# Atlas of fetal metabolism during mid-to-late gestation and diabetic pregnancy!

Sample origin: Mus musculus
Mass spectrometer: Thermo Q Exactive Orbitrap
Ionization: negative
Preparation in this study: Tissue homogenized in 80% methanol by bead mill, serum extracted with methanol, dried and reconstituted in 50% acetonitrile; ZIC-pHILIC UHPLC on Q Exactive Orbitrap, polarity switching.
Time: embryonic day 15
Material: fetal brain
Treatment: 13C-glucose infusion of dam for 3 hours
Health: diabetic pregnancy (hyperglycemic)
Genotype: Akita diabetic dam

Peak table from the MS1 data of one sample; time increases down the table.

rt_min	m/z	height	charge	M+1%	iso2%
4.99	134.0265	3.0e4	-	-	-
4.99	216.0979	2.8e4	-	-	-
4.99	265.0561	2.3e4	-	-	-
4.99	145.0603	2.2e4	-	-	-
4.99	350.1190	1.8e4	-	-	-
4.99	253.2161	1.6e4	-	-	-
5.04	225.0540	7.0e4	-	-	-
5.04	99.0071	5.7e4	-	-	-
5.04	298.9552	5.4e4	-	-	-
5.04	404.1659	3.9e4	-	-	-
5.04	329.0646	3.8e4	-	-	-
5.04	206.0762	3.6e4	-	-	-
5.04	185.0205	3.1e4	-	-	-
5.04	125.9892	3.1e4	-	-	-
5.04	203.0038	2.9e4	-	-	-
5.04	429.1522	2.9e4	-	-	-
5.04	203.1580	2.6e4	-	-	-
5.04	368.0711	2.4e4	-	-	-
5.04	182.0556	2.4e4	-	-	-
5.04	241.0372	2.0e4	-	-	-
5.04	367.1164	1.8e4	-	-	-
5.04	77.0129	1.8e4	-	-	-
5.09	346.0893	1.6e5	-	-	-
5.09	403.1106	1.4e5	-	-	-
5.09	425.1082	1.1e5	-	-	-
5.09	259.1290	9.9e4	-	-	-
5.09	155.0446	7.9e4	-	-	-
5.09	387.1159	7.0e4	-	-	-
5.09	316.1154	6.9e4	-	-	-
5.09	315.0378	4.4e4	-	-	-
5.09	299.0067	4.3e4	-	-	-
5.09	437.1673	3.8e4	-	-	-
5.09	180.0320	3.7e4	-	-	-
5.09	124.9745	3.3e4	-	-	-
5.09	125.0269	3.1e4	-	-	-
5.09	116.0489	3.0e4	-	-	-
5.09	124.9850	2.9e4	-	-	-
5.09	338.0718	2.7e4	-	-	-
5.09	125.0040	2.7e4	-	-	-
5.09	350.1076	2.4e4	-	-	-
5.09	242.0423	2.1e4	-	-	-
5.09	447.0899	2.1e4	-	-	-
5.09	182.9760	1.8e4	-	-	-
5.09	74.9923	1.4e4	-	-	-
5.14	80.9727	1.3e5	-	-	-
5.14	373.0526	1.1e5	1	12	-
5.14	182.9543	1.0e5	-	-	-
5.14	344.0737	8.9e4	-	-	-
5.14	433.1209	5.9e4	-	-	-
5.14	199.0507	5.9e4	-	-	-
5.14	347.0169	4.8e4	-	-	-
5.14	392.0771	3.6e4	-	-	-
5.14	203.0495	2.9e4	-	-	-
5.14	379.9909	2.5e4	-	-	-
5.14	467.1162	1.7e4	-	-	-
5.14	137.0340	1.5e4	-	-	-
5.19	315.0015	2.4e5	-	-	-
5.19	225.0328	1.4e5	-	-	-
5.19	182.9875	1.1e5	-	-	-
5.19	183.0281	9.8e4	-	-	-
5.19	302.0140	7.4e4	-	-	-
5.19	398.9951	5.5e4	-	-	-
5.19	437.0377	4.8e4	-	-	-
5.19	429.0483	4.7e4	-	-	-
5.19	516.1592	4.7e4	-	-	-
5.19	425.0774	4.2e4	-	-	-
5.19	184.9317	3.8e4	-	-	-
5.19	399.1614	3.6e4	-	-	-
5.19	399.1025	3.6e4	-	-	-
5.19	293.1133	3.3e4	-	-	-
5.19	184.9511	3.1e4	-	-	-
5.19	94.9687	3.0e4	-	-	-
5.19	230.1023	3.0e4	-	-	-
5.19	511.0401	2.6e4	-	-	-
5.19	547.0616	2.4e4	-	-	-
5.19	249.1485	2.3e4	-	-	-
5.19	277.0138	2.3e4	-	-	-
5.19	243.1450	2.3e4	-	-	-
5.19	388.9641	2.0e4	-	-	-
5.19	602.1962	2.0e4	-	-	-
5.19	389.1245	2.0e4	-	-	-
5.19	104.0166	1.5e4	-	-	-
5.24	199.0458	2.6e5	-	-	-
5.24	407.0668	2.6e5	1	13	15
5.24	198.9637	1.5e5	-	-	-
5.24	477.0579	1.1e5	-	-	-
5.24	503.0544	9.9e4	1	20	-
5.24	406.0708	9.5e4	-	-	-
5.24	610.1679	8.0e4	-	-	-
5.24	203.0293	7.1e4	-	-	-
5.24	154.0494	6.9e4	-	-	-
5.24	399.2925	4.8e4	-	-	-
5.24	78.9570	4.7e4	-	-	-
5.24	121.0491	4.6e4	-	-	-
5.24	422.1421	4.4e4	-	-	-
5.24	298.9621	3.9e4	-	-	-
5.24	224.0366	3.7e4	-	-	-
5.24	336.0847	3.6e4	-	-	-
5.24	607.1113	3.3e4	-	-	-
5.24	536.1279	3.3e4	-	-	-
5.24	398.8754	2.5e4	-	-	-
5.24	493.0210	2.5e4	-	-	-
5.24	297.0134	2.5e4	-	-	-
5.24	502.0581	2.4e4	-	-	-
5.24	254.9941	2.4e4	-	-	-
5.24	193.0353	2.2e4	-	-	-
5.24	99.7707	2.1e4	-	-	-
5.24	389.2519	2.1e4	-	-	-
5.24	637.0794	1.9e4	-	-	-
5.24	398.8629	1.5e4	-	-	-
5.30	317.0170	2.6e5	1	6	-
5.30	621.1074	2.2e5	1	19	-
5.30	399.0502	2.0e5	-	-	-
5.30	198.9590	1.1e5	-	-	-
5.30	199.0211	6.9e4	-	-	-
5.30	643.0893	6.1e4	-	-	-
5.30	443.0448	6.1e4	-	-	-
5.30	199.0595	5.2e4	-	-	-
5.30	632.1500	5.0e4	-	-	-
5.30	629.0932	4.7e4	-	-	-
5.30	398.0524	4.7e4	-	-	-
5.30	157.0240	3.3e4	-	-	-
5.30	381.0660	2.5e4	-	-	-
5.30	323.0194	2.3e4	-	-	-
5.30	843.1321	1.9e4	-	-	-
5.30	132.1014	1.8e4	-	-	-
5.30	172.9968	1.8e4	-	-	-
5.30	305.0005	1.5e4	-	-	-
5.35	381.0296	2.7e5	1	13	-
5.35	391.0315	2.2e5	1	12	-
5.35	199.0687	2.2e5	-	-	-
5.35	191.0883	9.2e4	-	-	-
5.35	265.0086	8.8e4	-	-	-
5.35	413.0452	5.8e4	-	-	-
5.35	129.0023	5.6e4	-	-	-
5.35	390.0351	4.8e4	-	-	-
5.35	191.0255	4.7e4	-	-	-
5.35	199.0547	4.7e4	-	-	-
5.35	129.0569	4.5e4	-	-	-
5.35	129.0372	3.6e4	-	-	-
5.35	191.0068	3.5e4	-	-	-
5.35	373.1002	3.5e4	-	-	-
5.35	359.0743	2.5e4	-	-	-
5.35	832.1941	2.4e4	-	-	-
5.35	295.9930	2.1e4	-	-	-
5.35	172.0681	1.9e4	-	-	-
5.35	113.0341	1.8e4	-	-	-
5.35	581.0316	1.6e4	-	-	-
5.35	127.0385	1.6e4	-	-	-
5.40	146.0806	1.4e5	-	-	-
5.40	236.9922	5.1e4	-	-	-
5.40	261.0052	3.9e4	-	-	-
5.40	128.9798	3.4e4	-	-	-
5.40	217.0144	3.2e4	-	-	-
5.40	127.0749	2.1e4	-	-	-
5.40	159.0283	2.0e4	-	-	-
5.40	414.1241	1.7e4	-	-	-
5.45	163.0597	2.7e5	1	9	-
5.45	390.0786	1.6e5	-	-	-
5.45	190.9895	1.3e5	-	-	-
5.45	182.9354	1.3e5	-	-	-
5.45	191.0450	1.1e5	-	-	-
5.45	191.0274	8.8e4	-	-	-
5.45	380.9872	8.5e4	-	-	-
5.45	393.1154	4.3e4	-	-	-
5.45	442.1217	3.6e4	-	-	-
5.45	110.0343	2.9e4	-	-	-
5.45	411.0293	2.6e4	-	-	-
5.45	402.1058	2.5e4	-	-	-
5.45	236.0588	2.1e4	-	-	-
5.45	286.9906	2.0e4	-	-	-
5.45	389.0149	1.9e4	-	-	-
5.45	432.1054	1.6e4	-	-	-
5.50	372.9692	2.8e5	1	13	7
5.50	173.0552	2.1e5	1	12	11
5.50	122.9742	1.7e5	-	-	-
5.50	171.0648	1.6e5	-	-	-
5.50	199.0478	1.2e5	-	-	-
5.50	115.0020	1.2e5	-	-	-
5.50	351.0698	9.8e4	-	-	-
5.50	116.0559	8.1e4	-	-	-
5.50	182.9559	8.1e4	-	-	-
5.50	191.0111	7.9e4	-	-	-
5.50	187.0960	6.8e4	-	-	-
5.50	129.0009	6.8e4	-	-	-
5.50	420.1261	6.7e4	-	-	-
5.50	190.9460	5.5e4	-	-	-
5.50	450.9783	5.0e4	-	-	-
5.50	388.0797	4.6e4	-	-	-
5.50	261.0110	4.4e4	-	-	-
5.50	129.0123	3.6e4	-	-	-
5.50	213.0004	3.3e4	-	-	-
5.50	379.0140	3.2e4	-	-	-
5.50	191.0376	3.2e4	-	-	-
5.50	433.1922	2.8e4	-	-	-
5.50	279.0975	2.5e4	-	-	-
5.50	324.9920	2.3e4	-	-	-
5.50	379.0996	2.0e4	-	-	-
5.50	395.0342	1.9e4	-	-	-
5.50	514.0970	1.7e4	-	-	-
